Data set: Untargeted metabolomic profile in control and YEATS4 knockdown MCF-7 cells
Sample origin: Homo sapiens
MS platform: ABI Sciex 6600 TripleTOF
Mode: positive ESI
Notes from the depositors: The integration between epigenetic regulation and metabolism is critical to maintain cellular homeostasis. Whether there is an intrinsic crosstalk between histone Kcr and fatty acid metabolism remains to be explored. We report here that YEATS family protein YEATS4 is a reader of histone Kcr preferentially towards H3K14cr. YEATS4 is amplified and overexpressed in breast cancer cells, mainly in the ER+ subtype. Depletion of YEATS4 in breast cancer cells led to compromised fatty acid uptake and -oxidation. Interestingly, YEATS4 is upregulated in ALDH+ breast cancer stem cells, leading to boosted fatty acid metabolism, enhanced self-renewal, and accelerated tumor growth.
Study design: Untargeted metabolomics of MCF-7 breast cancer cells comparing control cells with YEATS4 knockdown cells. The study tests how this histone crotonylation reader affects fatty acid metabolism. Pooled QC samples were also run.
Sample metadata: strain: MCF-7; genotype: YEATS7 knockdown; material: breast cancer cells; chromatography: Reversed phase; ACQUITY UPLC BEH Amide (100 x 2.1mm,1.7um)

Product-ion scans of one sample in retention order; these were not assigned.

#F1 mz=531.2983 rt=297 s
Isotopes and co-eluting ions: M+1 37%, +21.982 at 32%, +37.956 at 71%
(398.213) 999 / (116.070) 799 / (416.235) 799 / (86.099) 400 / (121.055) 400 / (200.138) 400 / (304.154) 400 / (380.204) 400 / (495.271) 400 / (105.005) 200 / (189.086) 200 / (203.115) 200 / (223.227) 200 / (228.154) 200

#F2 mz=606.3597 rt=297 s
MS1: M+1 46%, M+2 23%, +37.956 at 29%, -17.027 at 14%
(606.355) 999 / (398.219) 147 / (86.922) 73 / (110.865) 73 / (154.086) 73 / (177.918) 73 / (200.882) 73 / (219.213) 73 / (287.161) 73 / (341.212) 73 / (354.783) 73 / (416.224) 73 / (420.755) 73 / (424.302) 73

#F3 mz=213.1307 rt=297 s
(70.068) 999 / (116.073) 123 / (134.066) 27 / (172.036) 27

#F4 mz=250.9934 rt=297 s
(223.984) 999 / (196.968) 366 / (70.067) 244 / (136.064) 244 / (176.883) 244 / (59.055) 122 / (76.053) 122 / (116.073) 122 / (149.028) 122 / (206.186) 122 / (229.156) 122 / (179.980) 105 / (180.097) 105 / (181.187) 105

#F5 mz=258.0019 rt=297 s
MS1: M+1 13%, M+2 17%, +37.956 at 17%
(98.975) 999 / (180.035) 234 / (204.058) 234 / (86.064) 156 / (104.110) 156 / (56.051) 78 / (69.033) 78 / (70.070) 78 / (73.028) 78 / (87.052) 78 / (94.111) 78 / (97.033) 78 / (98.000) 78 / (101.875) 78

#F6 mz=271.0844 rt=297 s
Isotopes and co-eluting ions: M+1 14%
(152.073) 999 / (98.978) 643 / (176.097) 643 / (134.066) 386 / (150.060) 386 / (149.077) 257 / (153.087) 257 / (154.023) 257 / (175.093) 257 / (219.087) 257 / (40.960) 129 / (56.998) 129 / (106.067) 129 / (123.063) 129

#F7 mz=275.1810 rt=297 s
(70.069) 999 / (188.098) 999 / (98.978) 749 / (46.068) 500 / (72.086) 500 / (74.024) 500 / (203.156) 500 / (67.002) 250 / (71.061) 250 / (84.026) 250 / (98.100) 250 / (105.996) 250 / (115.041) 250 / (116.067) 250

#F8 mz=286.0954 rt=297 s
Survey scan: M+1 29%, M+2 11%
(150.062) 999 / (70.064) 400 / (134.062) 400 / (149.074) 400 / (152.074) 400 / (167.090) 400 / (175.086) 400 / (220.091) 400 / (238.102) 400 / (240.114) 400 / (71.047) 200 / (122.067) 200 / (123.074) 200 / (136.064) 200

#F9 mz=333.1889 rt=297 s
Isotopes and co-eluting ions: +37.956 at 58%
(86.096) 999 / (258.155) 89 / (106.054) 60 / (115.056) 60 / (136.064) 60 / (143.122) 60 / (201.128) 60 / (256.027) 60 / (40.958) 30 / (60.046) 30 / (69.069) 30 / (116.071) 30 / (123.055) 30 / (124.059) 30

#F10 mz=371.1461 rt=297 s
(111.047) 999 / (129.057) 999 / (71.093) 666 / (57.071) 333 / (67.078) 333 / (74.101) 333 / (86.102) 333 / (101.072) 333 / (170.024) 333 / (213.137) 333 / (233.942) 333 / (240.110) 333 / (267.009) 333 / (273.129) 333

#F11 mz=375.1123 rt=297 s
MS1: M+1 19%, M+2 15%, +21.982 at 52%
(176.883) 999 / (214.755) 500 / (40.962) 250 / (45.068) 250 / (70.901) 250 / (86.062) 250 / (109.057) 250 / (116.073) 250 / (148.911) 250 / (154.995) 250 / (156.074) 250 / (160.911) 250 / (178.879) 250 / (182.089) 250

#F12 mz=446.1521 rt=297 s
(446.158) 999 / (42.940) 201 / (72.040) 201 / (73.048) 201 / (98.979) 201 / (114.000) 201 / (116.070) 201 / (132.081) 201 / (176.877) 201 / (208.079) 201 / (242.293) 201 / (275.228) 201 / (325.986) 201 / (344.123) 201

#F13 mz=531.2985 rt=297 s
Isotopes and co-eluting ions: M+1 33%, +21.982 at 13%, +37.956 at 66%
(398.217) 999 / (203.116) 500 / (329.199) 500 / (371.191) 500 / (446.301) 500 / (495.278) 500 / (116.074) 250 / (158.958) 250 / (176.881) 250 / (252.931) 250 / (253.994) 250 / (285.124) 250 / (304.162) 250 / (315.182) 250

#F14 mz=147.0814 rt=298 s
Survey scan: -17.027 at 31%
(64.929) 999 / (44.052) 583 / (56.051) 466 / (84.082) 466 / (86.062) 466 / (65.040) 350 / (119.053) 350 / (91.059) 233 / (93.072) 233 / (100.045) 233 / (105.959) 233 / (45.037) 117 / (58.042) 117 / (69.040) 117

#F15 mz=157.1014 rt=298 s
(70.066) 999 / (83.060) 190 / (98.976) 118 / (111.060) 89 / (116.073) 89 / (54.985) 59 / (42.037) 30 / (56.052) 30 / (56.967) 30 / (64.921) 30 / (71.953) 30 / (82.063) 30 / (84.066) 30 / (113.981) 30

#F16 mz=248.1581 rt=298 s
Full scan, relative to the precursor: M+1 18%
(85.032) 999 / (59.050) 97 / (103.041) 97 / (87.046) 73 / (110.075) 73 / (60.086) 48 / (101.011) 48 / (129.084) 48 / (146.923) 48 / (156.078) 48 / (55.051) 24 / (70.061) 24 / (83.057) 24 / (86.094) 24

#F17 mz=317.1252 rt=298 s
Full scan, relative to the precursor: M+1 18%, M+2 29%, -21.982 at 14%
(147.082) 999 / (178.879) 999 / (85.026) 666 / (160.910) 666 / (176.887) 666 / (89.085) 333 / (94.933) 333 / (116.055) 333 / (119.093) 333 / (142.050) 333 / (166.060) 333 / (256.971) 333 / (257.809) 333 / (275.116) 333

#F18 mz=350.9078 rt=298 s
(94.932) 999 / (121.091) 500 / (128.164) 500 / (185.991) 500 / (193.004) 500 / (199.150) 500 / (252.931) 500 / (290.165) 500 / (212.032) 428 / (213.139) 428 / (214.248) 428 / (215.105) 428 / (215.798) 428 / (218.887) 428

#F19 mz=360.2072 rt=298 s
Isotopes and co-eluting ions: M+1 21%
(360.210) 999 / (86.094) 666 / (176.883) 666 / (58.887) 333 / (71.063) 333 / (72.106) 333 / (111.908) 333 / (120.094) 333 / (124.050) 333 / (142.170) 333 / (178.885) 333 / (186.901) 333 / (198.157) 333 / (229.158) 333

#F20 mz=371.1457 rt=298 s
(176.883) 999 / (129.061) 666 / (371.150) 666 / (55.037) 333 / (101.066) 333 / (111.046) 333 / (123.944) 333 / (170.002) 333 / (175.141) 333 / (279.105) 333 / (303.129) 333 / (308.328) 333 / (356.708) 333 / (360.199) 333

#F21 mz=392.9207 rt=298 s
(176.877) 999 / (376.280) 999 / (136.949) 749 / (229.871) 500 / (41.068) 250 / (80.000) 250 / (108.049) 250 / (124.958) 250 / (165.171) 250 / (178.881) 250 / (182.780) 250 / (196.889) 250 / (203.042) 250 / (233.980) 250

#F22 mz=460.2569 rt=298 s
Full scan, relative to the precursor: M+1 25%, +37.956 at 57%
(157.101) 999 / (176.885) 749 / (327.211) 749 / (373.227) 749 / (160.904) 500 / (178.881) 500 / (185.103) 500 / (219.149) 500 / (224.116) 500 / (242.124) 500 / (298.830) 500 / (337.195) 500 / (355.218) 500 / (57.988) 250

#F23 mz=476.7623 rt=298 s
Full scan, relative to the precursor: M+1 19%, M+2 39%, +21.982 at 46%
(176.877) 999 / (178.883) 387 / (314.800) 387 / (316.806) 258 / (334.786) 258 / (73.060) 129 / (74.068) 129 / (97.048) 129 / (103.910) 129 / (111.118) 129 / (121.895) 129 / (134.842) 129 / (169.127) 129 / (204.010) 129

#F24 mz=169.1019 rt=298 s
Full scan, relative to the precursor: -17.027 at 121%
(134.067) 999 / (123.096) 162 / (77.040) 121 / (96.051) 121 / (152.080) 121 / (68.051) 81 / (70.069) 81 / (79.057) 81 / (107.048) 81 / (124.085) 81 / (41.042) 40 / (43.944) 40 / (57.075) 40 / (63.051) 40

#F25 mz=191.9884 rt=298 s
(134.060) 999 / (57.037) 500 / (68.055) 500 / (75.069) 500 / (90.010) 500 / (98.077) 500 / (121.972) 500 / (140.123) 500 / (146.069) 500 / (149.119) 500 / (166.045) 500 / (184.828) 500 / (135.089) 428 / (135.884) 428

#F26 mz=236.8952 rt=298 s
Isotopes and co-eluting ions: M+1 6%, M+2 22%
(125.076) 999 / (176.881) 546 / (94.930) 219 / (107.061) 219 / (40.962) 109 / (62.920) 109 / (92.009) 109 / (108.057) 109 / (120.108) 109 / (124.072) 109 / (128.024) 109 / (136.819) 109 / (146.039) 109 / (175.091) 109

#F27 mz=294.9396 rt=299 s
(120.083) 999 / (178.879) 999 / (40.965) 500 / (61.960) 500 / (96.103) 500 / (136.946) 500 / (156.815) 500 / (176.890) 500 / (192.101) 500 / (192.938) 500 / (223.267) 500 / (237.223) 500 / (267.144) 500 / (41.999) 428

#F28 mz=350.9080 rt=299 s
(252.932) 999 / (71.098) 500 / (76.100) 500 / (94.933) 500 / (132.094) 500 / (136.949) 500 / (173.844) 500 / (176.872) 500 / (213.788) 500 / (214.131) 428 / (219.064) 428 / (219.770) 428 / (222.763) 428 / (222.965) 428

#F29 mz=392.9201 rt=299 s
(136.946) 999 / (70.067) 666 / (176.885) 666 / (239.897) 666 / (292.872) 666 / (376.275) 666 / (89.921) 333 / (94.929) 333 / (100.965) 333 / (116.082) 333 / (119.926) 333 / (229.013) 333 / (242.094) 333 / (250.824) 333

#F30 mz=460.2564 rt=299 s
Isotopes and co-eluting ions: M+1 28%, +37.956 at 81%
(242.127) 999 / (327.213) 977 / (157.103) 621 / (176.877) 466 / (355.211) 466 / (373.217) 466 / (460.259) 466 / (70.066) 311 / (143.125) 311 / (178.877) 311 / (185.113) 311 / (186.780) 311 / (258.157) 311 / (281.055) 311

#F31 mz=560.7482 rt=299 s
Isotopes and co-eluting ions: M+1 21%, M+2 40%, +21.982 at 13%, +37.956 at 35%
(436.745) 999 / (242.125) 500 / (135.861) 250 / (176.879) 250 / (182.074) 250 / (199.956) 250 / (228.826) 250 / (260.940) 250 / (274.045) 250 / (298.779) 250 / (321.965) 250 / (327.213) 250 / (328.937) 250 / (337.381) 250

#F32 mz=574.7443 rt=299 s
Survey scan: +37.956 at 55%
(370.766) 999 / (176.885) 799 / (414.755) 599 / (452.707) 599 / (314.810) 400 / (316.796) 400 / (374.815) 400 / (52.972) 200 / (60.013) 200 / (67.962) 200 / (87.875) 200 / (163.124) 200 / (178.885) 200 / (187.053) 200

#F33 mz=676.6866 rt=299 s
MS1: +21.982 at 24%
(508.698) 999 / (454.725) 574 / (176.883) 309 / (452.725) 309 / (552.680) 309 / (224.163) 206 / (472.731) 206 / (52.950) 103 / (61.927) 103 / (164.081) 103 / (166.029) 103 / (178.881) 103 / (179.212) 103 / (211.176) 103

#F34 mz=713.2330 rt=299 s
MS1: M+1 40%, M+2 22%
(713.227) 999 / (176.883) 124 / (494.153) 62 / (508.686) 62 / (45.988) 31 / (100.944) 31 / (120.001) 31 / (157.987) 31 / (190.121) 31 / (191.992) 31 / (195.244) 31 / (229.239) 31 / (240.829) 31 / (350.246) 31

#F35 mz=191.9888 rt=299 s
(79.997) 999 / (65.979) 500 / (67.928) 500 / (76.066) 500 / (96.908) 500 / (106.001) 500 / (120.026) 500 / (131.083) 500 / (133.099) 500 / (138.124) 500 / (141.996) 500 / (185.938) 500 / (43.018) 428 / (44.070) 428

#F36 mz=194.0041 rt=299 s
(40.968) 999 / (42.035) 999 / (46.940) 999 / (50.973) 999 / (101.893) 999 / (132.912) 999 / (170.978) 999 / (86.003) 856 / (87.035) 856 / (121.037) 856 / (122.050) 856 / (126.971) 856 / (129.079) 856 / (131.007) 856

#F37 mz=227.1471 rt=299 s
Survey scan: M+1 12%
(84.083) 999 / (112.054) 39

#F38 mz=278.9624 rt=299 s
(149.028) 999 / (201.052) 126 / (57.071) 102 / (178.881) 78 / (176.877) 43 / (98.979) 21 / (121.034) 21 / (136.944) 21 / (158.167) 21 / (266.004) 21

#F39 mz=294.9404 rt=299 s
(136.943) 999 / (178.877) 749 / (279.100) 749 / (149.040) 500 / (176.887) 500 / (40.961) 250 / (195.232) 250 / (196.937) 250 / (201.054) 250 / (234.835) 250 / (239.823) 250 / (247.965) 250 / (277.047) 250 / (198.047) 214

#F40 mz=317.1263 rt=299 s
(176.879) 999 / (178.877) 683 / (136.941) 273 / (283.870) 273 / (139.082) 137 / (147.087) 137 / (196.777) 137 / (220.082) 137 / (262.941) 137 / (301.887) 137 / (307.219) 137 / (198.108) 117 / (198.872) 117 / (202.156) 117

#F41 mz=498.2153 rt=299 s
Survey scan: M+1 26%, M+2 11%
(176.874) 999 / (178.877) 999 / (468.198) 999 / (136.944) 500 / (140.040) 500 / (166.896) 500 / (217.167) 500 / (258.001) 500 / (325.365) 500 / (359.432) 500 / (367.839) 500 / (438.186) 500 / (443.456) 500 / (445.889) 500

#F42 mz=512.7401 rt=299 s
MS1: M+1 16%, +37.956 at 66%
(314.798) 999 / (176.883) 896 / (178.883) 384 / (316.821) 384 / (414.764) 384 / (370.769) 256 / (388.745) 256 / (498.220) 256 / (125.074) 128 / (149.925) 128 / (223.822) 128 / (232.236) 128 / (234.981) 128 / (332.784) 128

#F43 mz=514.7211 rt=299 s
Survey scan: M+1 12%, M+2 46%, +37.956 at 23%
(176.879) 999 / (178.875) 325 / (314.798) 244 / (416.752) 244 / (452.707) 244 / (255.221) 162 / (316.788) 162 / (318.896) 162 / (334.879) 162 / (372.769) 162 / (160.908) 81 / (191.103) 81 / (220.915) 81 / (257.214) 81

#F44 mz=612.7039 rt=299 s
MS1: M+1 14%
(452.728) 999 / (176.881) 556 / (318.911) 264 / (370.774) 264 / (372.788) 264 / (414.749) 264 / (416.893) 264 / (178.877) 176 / (314.798) 176 / (416.750) 176 / (444.700) 176 / (446.693) 176 / (470.741) 176 / (84.962) 88

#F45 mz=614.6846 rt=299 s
(452.707) 999 / (176.883) 633 / (454.707) 633 / (372.769) 475 / (508.695) 475 / (178.874) 317 / (318.901) 317 / (446.696) 317 / (472.750) 317 / (552.654) 317 / (40.024) 158 / (85.867) 158 / (94.906) 158 / (120.868) 158

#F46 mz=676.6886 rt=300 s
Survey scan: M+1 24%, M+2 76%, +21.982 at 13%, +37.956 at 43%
(508.682) 999 / (552.697) 591 / (454.716) 505 / (176.883) 299 / (452.716) 299 / (178.875) 179 / (510.697) 179 / (446.705) 120 / (456.711) 120 / (472.704) 120 / (480.789) 120 / (181.021) 60 / (200.039) 60 / (294.170) 60

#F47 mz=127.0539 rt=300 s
(81.045) 999 / (54.033) 114 / (85.081) 76 / (42.056) 38 / (48.980) 38 / (68.046) 38 / (82.058) 38 / (86.073) 38 / (113.090) 38 / (117.150) 38 / (40.067) 32 / (44.014) 32 / (45.909) 32 / (51.959) 32

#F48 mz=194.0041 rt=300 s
(40.962) 999 / (81.044) 999 / (51.057) 500 / (72.089) 500 / (75.877) 500 / (85.080) 500 / (130.028) 500 / (144.023) 500 / (151.846) 500 / (161.156) 500 / (171.127) 500 / (176.134) 500 / (189.900) 500 / (43.018) 428

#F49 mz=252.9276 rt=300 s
(94.933) 999 / (70.067) 500 / (178.881) 500 / (57.902) 250 / (81.060) 250 / (91.020) 250 / (96.072) 250 / (96.925) 250 / (102.058) 250 / (108.092) 250 / (110.850) 250 / (124.112) 250 / (128.867) 250 / (168.856) 250

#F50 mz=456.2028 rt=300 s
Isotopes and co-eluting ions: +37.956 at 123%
(456.200) 999 / (176.881) 414 / (295.953) 414 / (178.884) 276 / (218.887) 276 / (385.161) 276 / (62.985) 138 / (86.048) 138 / (119.007) 138 / (124.868) 138 / (132.943) 138 / (163.007) 138 / (171.059) 138 / (176.218) 138

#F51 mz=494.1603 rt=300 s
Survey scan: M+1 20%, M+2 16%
(450.130) 999 / (494.159) 387 / (176.883) 284 / (207.994) 171 / (165.971) 114 / (178.879) 114 / (361.072) 114 / (432.122) 114 / (46.059) 57 / (77.087) 57 / (113.058) 57 / (133.087) 57 / (153.196) 57 / (153.851) 57

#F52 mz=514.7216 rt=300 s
(176.879) 999 / (314.802) 246 / (178.884) 123 / (220.919) 123 / (318.905) 123 / (334.871) 123 / (372.763) 123 / (416.743) 123 / (430.019) 123 / (450.142) 123 / (452.728) 123 / (494.174) 123 / (96.936) 62 / (117.848) 62

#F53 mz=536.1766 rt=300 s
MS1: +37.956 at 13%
(176.881) 999 / (314.800) 450 / (536.172) 412 / (370.766) 368 / (281.057) 326 / (178.879) 182 / (506.171) 160 / (316.790) 123 / (147.069) 98 / (412.779) 98 / (415.049) 98 / (221.090) 74 / (476.153) 74 / (503.124) 74

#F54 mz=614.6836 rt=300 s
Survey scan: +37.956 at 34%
(176.881) 999 / (452.719) 760 / (454.715) 608 / (178.884) 456 / (508.691) 456 / (314.840) 304 / (318.903) 304 / (372.771) 304 / (374.866) 304 / (416.757) 304 / (416.875) 304 / (446.699) 304 / (472.700) 304 / (87.074) 152

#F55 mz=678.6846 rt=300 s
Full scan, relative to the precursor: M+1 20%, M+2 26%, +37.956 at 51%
(510.690) 999 / (454.718) 320 / (456.710) 192 / (554.700) 192 / (176.883) 128 / (178.881) 128 / (452.713) 128 / (456.819) 128 / (508.675) 128 / (47.964) 64 / (81.081) 64 / (91.884) 64 / (96.078) 64 / (129.052) 64

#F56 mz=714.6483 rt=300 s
(510.684) 999 / (590.634) 914 / (178.881) 780 / (176.881) 468 / (608.639) 468 / (247.169) 312 / (396.804) 312 / (454.700) 312 / (528.659) 312 / (554.687) 312 / (62.057) 156 / (172.106) 156 / (174.209) 156 / (196.227) 156

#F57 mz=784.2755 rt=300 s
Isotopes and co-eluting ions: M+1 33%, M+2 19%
(784.276) 999 / (728.553) 62 / (176.875) 46 / (781.841) 31 / (93.078) 15 / (178.873) 15 / (179.854) 15 / (208.964) 15 / (230.214) 15 / (269.217) 15 / (293.175) 15 / (302.238) 15 / (334.354) 15 / (348.769) 15

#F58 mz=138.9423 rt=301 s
(40.963) 999 / (94.933) 544 / (56.965) 47

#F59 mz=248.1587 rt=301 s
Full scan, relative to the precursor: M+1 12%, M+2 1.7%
(85.029) 999 / (103.041) 103 / (94.933) 59 / (60.085) 48 / (87.043) 38 / (57.036) 29

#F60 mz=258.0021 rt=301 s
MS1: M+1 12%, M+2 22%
(98.978) 999 / (85.032) 666 / (94.930) 666 / (57.030) 333 / (129.108) 333 / (131.046) 333 / (158.861) 333 / (188.821) 333 / (203.829) 333 / (220.977) 333 / (235.216) 333 / (253.972) 333 / (165.034) 285 / (165.958) 285

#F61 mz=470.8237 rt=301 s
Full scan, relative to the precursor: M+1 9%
(176.883) 999 / (136.946) 222 / (178.875) 178 / (316.803) 133 / (277.976) 89 / (75.999) 44 / (77.063) 44 / (81.931) 44 / (83.105) 44 / (84.109) 44 / (104.132) 44 / (106.910) 44 / (122.148) 44 / (128.088) 44

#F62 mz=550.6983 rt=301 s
(176.879) 999 / (452.734) 360 / (136.942) 144 / (297.956) 144 / (314.800) 144 / (136.072) 72 / (144.099) 72 / (182.170) 72 / (196.030) 72 / (216.893) 72 / (221.979) 72 / (227.987) 72 / (235.280) 72 / (244.791) 72

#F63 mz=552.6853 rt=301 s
(452.713) 999 / (176.881) 903 / (454.718) 619 / (178.884) 464 / (314.797) 310 / (316.870) 310 / (485.001) 310 / (42.971) 155 / (60.014) 155 / (93.922) 155 / (128.879) 155 / (137.944) 155 / (138.926) 155 / (140.062) 155

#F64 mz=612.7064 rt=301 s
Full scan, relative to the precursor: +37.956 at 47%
(176.879) 999 / (452.713) 553 / (370.771) 424 / (356.867) 254 / (444.690) 254 / (220.919) 170 / (314.802) 170 / (316.820) 170 / (318.913) 170 / (356.077) 170 / (372.774) 170 / (414.774) 170 / (416.749) 170 / (416.869) 170

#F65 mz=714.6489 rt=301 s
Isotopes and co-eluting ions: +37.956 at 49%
(590.623) 999 / (176.885) 626 / (456.716) 501 / (510.671) 501 / (396.810) 376 / (454.724) 376 / (554.687) 376 / (608.659) 376 / (291.293) 250 / (354.797) 250 / (452.710) 250 / (494.799) 250 / (508.675) 250 / (528.766) 250

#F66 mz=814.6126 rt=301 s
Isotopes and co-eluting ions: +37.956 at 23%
(646.602) 999 / (592.623) 548 / (690.589) 548 / (610.675) 438 / (176.885) 329 / (550.758) 219 / (552.735) 219 / (584.614) 219 / (590.637) 219 / (594.722) 219 / (598.189) 219 / (608.677) 219 / (648.598) 219 / (684.593) 219

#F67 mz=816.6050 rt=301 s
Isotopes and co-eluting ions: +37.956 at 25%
(648.605) 999 / (692.614) 345 / (176.886) 259 / (534.716) 259 / (592.620) 259 / (141.825) 173 / (392.154) 173 / (536.716) 173 / (590.685) 173 / (594.637) 173 / (610.662) 173 / (650.611) 173 / (178.873) 86 / (186.196) 86

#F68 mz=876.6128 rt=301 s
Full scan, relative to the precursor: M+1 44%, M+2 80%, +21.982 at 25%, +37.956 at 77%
(646.592) 999 / (690.629) 756 / (692.599) 633 / (648.609) 587 / (659.596) 373 / (176.886) 299 / (592.637) 299 / (608.656) 224 / (660.608) 224 / (708.665) 224 / (530.839) 149 / (590.651) 149 / (594.609) 149 / (610.651) 149

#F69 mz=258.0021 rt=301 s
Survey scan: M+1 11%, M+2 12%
(98.978) 999 / (99.117) 999 / (41.927) 500 / (85.030) 500 / (93.917) 500 / (94.930) 500 / (130.064) 500 / (138.102) 500 / (146.969) 500 / (150.941) 500 / (190.784) 500 / (199.981) 500 / (237.034) 500 / (176.205) 428

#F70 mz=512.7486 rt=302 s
(176.877) 999 / (136.942) 663 / (314.800) 407 / (178.875) 317 / (316.795) 208 / (370.760) 208 / (414.748) 125 / (234.925) 83 / (258.003) 83 / (43.057) 42 / (117.886) 42 / (152.078) 42 / (165.175) 42 / (178.133) 42

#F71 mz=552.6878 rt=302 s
(176.877) 999 / (454.709) 510 / (452.727) 411 / (178.877) 354 / (314.810) 212 / (316.798) 212 / (508.687) 141 / (42.955) 71 / (47.992) 71 / (89.991) 71 / (94.927) 71 / (128.022) 71 / (136.937) 71 / (156.888) 71

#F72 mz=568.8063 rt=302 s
(176.879) 999 / (372.762) 245 / (178.884) 122 / (314.817) 122 / (316.798) 122 / (452.709) 122 / (86.990) 61 / (90.973) 61 / (110.085) 61 / (112.093) 61 / (130.986) 61 / (171.145) 61 / (216.260) 61 / (229.164) 61

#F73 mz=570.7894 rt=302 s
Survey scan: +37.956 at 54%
(176.879) 999 / (330.827) 179 / (374.803) 174 / (314.797) 146 / (178.881) 120 / (412.784) 72 / (276.892) 48 / (341.788) 48 / (372.768) 48 / (66.029) 24 / (110.971) 24 / (138.926) 24 / (213.128) 24 / (265.999) 24

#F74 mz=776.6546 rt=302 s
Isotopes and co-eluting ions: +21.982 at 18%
(590.636) 999 / (608.659) 634 / (510.683) 326 / (176.881) 293 / (554.683) 216 / (592.646) 207 / (552.705) 165 / (591.648) 124 / (178.875) 83 / (452.733) 83 / (508.690) 83 / (512.695) 83 / (572.724) 83 / (593.625) 83

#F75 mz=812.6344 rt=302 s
(590.633) 999 / (608.673) 915 / (688.602) 649 / (176.884) 317 / (554.693) 317 / (592.633) 317 / (510.680) 253 / (552.695) 253 / (646.591) 253 / (652.695) 253 / (706.664) 253 / (564.734) 190 / (606.663) 190 / (178.877) 127

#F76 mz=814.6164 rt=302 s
(646.620) 999 / (592.643) 990 / (690.610) 804 / (610.664) 776 / (608.659) 576 / (590.626) 517 / (176.884) 508 / (512.673) 276 / (632.711) 276 / (648.601) 276 / (692.602) 276 / (180.871) 184 / (452.790) 184 / (508.687) 184

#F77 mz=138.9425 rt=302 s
(40.963) 999 / (94.933) 314

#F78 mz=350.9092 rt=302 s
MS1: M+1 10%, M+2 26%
(94.933) 999 / (176.884) 674 / (138.941) 382 / (136.944) 322 / (40.961) 129 / (56.924) 64 / (114.944) 64 / (178.873) 64 / (192.994) 64 / (193.987) 64 / (345.660) 64 / (220.017) 55 / (220.802) 55 / (226.760) 55

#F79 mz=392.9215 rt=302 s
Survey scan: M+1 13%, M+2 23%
(136.939) 999 / (94.932) 271 / (176.882) 271 / (96.930) 181 / (178.886) 181 / (113.006) 90 / (122.025) 90 / (142.853) 90 / (150.031) 90 / (177.880) 90 / (197.005) 90 / (206.173) 90 / (217.208) 90 / (224.939) 90

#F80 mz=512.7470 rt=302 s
(176.884) 999 / (178.877) 482 / (314.790) 404 / (136.945) 399 / (316.800) 324 / (370.752) 194 / (234.933) 130 / (414.748) 130 / (42.032) 65 / (53.913) 65 / (83.078) 65 / (120.868) 65 / (163.884) 65 / (172.848) 65

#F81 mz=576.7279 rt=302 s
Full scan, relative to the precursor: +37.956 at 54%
(452.712) 999 / (176.879) 602 / (372.776) 420 / (178.879) 244 / (314.797) 244 / (316.805) 183 / (370.773) 122 / (67.039) 61 / (94.932) 61 / (138.928) 61 / (141.090) 61 / (161.997) 61 / (172.809) 61 / (180.879) 61

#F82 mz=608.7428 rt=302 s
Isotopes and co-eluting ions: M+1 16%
(176.882) 999 / (314.802) 690 / (412.784) 614 / (454.703) 522 / (510.683) 258 / (94.930) 172 / (452.712) 172 / (43.940) 86 / (67.915) 86 / (115.146) 86 / (131.985) 86 / (138.923) 86 / (145.947) 86 / (169.218) 86

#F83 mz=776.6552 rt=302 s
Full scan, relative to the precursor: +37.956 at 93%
(590.630) 999 / (608.648) 663 / (510.673) 634 / (592.636) 557 / (554.696) 522 / (452.715) 465 / (176.875) 319 / (552.692) 319 / (508.703) 239 / (178.881) 160 / (416.771) 160 / (454.724) 160 / (456.716) 160 / (472.736) 160

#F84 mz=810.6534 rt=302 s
(606.667) 999 / (552.685) 510 / (650.689) 485 / (176.882) 399 / (550.688) 386 / (590.640) 348 / (608.669) 278 / (452.718) 209 / (508.697) 209 / (178.882) 139 / (454.718) 139 / (472.742) 139 / (494.783) 139 / (510.689) 139

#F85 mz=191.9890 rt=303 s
(156.025) 999 / (41.057) 856 / (45.037) 856 / (47.027) 856 / (48.048) 856 / (51.081) 856 / (53.901) 856 / (54.065) 856 / (54.940) 856 / (56.976) 856 / (57.986) 856 / (60.984) 856 / (61.975) 856 / (78.049) 856

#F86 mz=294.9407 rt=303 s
(96.927) 999 / (94.936) 500 / (98.931) 500 / (136.947) 500 / (176.879) 500 / (178.877) 500 / (40.963) 250 / (106.971) 250 / (156.039) 250 / (194.982) 250 / (232.081) 250 / (233.756) 250 / (289.021) 250 / (179.867) 214

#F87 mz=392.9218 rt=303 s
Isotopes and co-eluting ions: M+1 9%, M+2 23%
(136.944) 999 / (176.879) 194 / (294.940) 129 / (40.963) 65 / (94.940) 65 / (96.930) 65 / (119.915) 65 / (164.981) 65 / (178.877) 65 / (180.129) 65 / (193.998) 65 / (195.008) 65 / (225.110) 65 / (233.907) 65

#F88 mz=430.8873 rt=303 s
(136.944) 999 / (234.926) 112

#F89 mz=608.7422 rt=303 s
(314.797) 999 / (176.880) 988 / (234.922) 790 / (412.781) 785 / (136.944) 697 / (178.875) 461 / (454.720) 346 / (94.927) 230 / (313.835) 230 / (510.695) 230 / (180.878) 115 / (214.110) 115 / (239.981) 115 / (276.826) 115

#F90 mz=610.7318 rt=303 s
(370.773) 999 / (176.880) 776 / (234.922) 495 / (314.794) 437 / (316.800) 437 / (412.784) 350 / (414.788) 350 / (356.073) 262 / (178.882) 175 / (180.878) 175 / (218.955) 175 / (316.932) 175 / (332.913) 175 / (388.729) 175

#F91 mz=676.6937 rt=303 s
(508.687) 999 / (454.711) 716 / (176.879) 296 / (452.706) 246 / (472.748) 187 / (552.691) 149 / (178.886) 119 / (372.765) 119 / (470.742) 119 / (510.698) 119 / (370.776) 90 / (374.764) 90 / (554.692) 90 / (143.837) 60
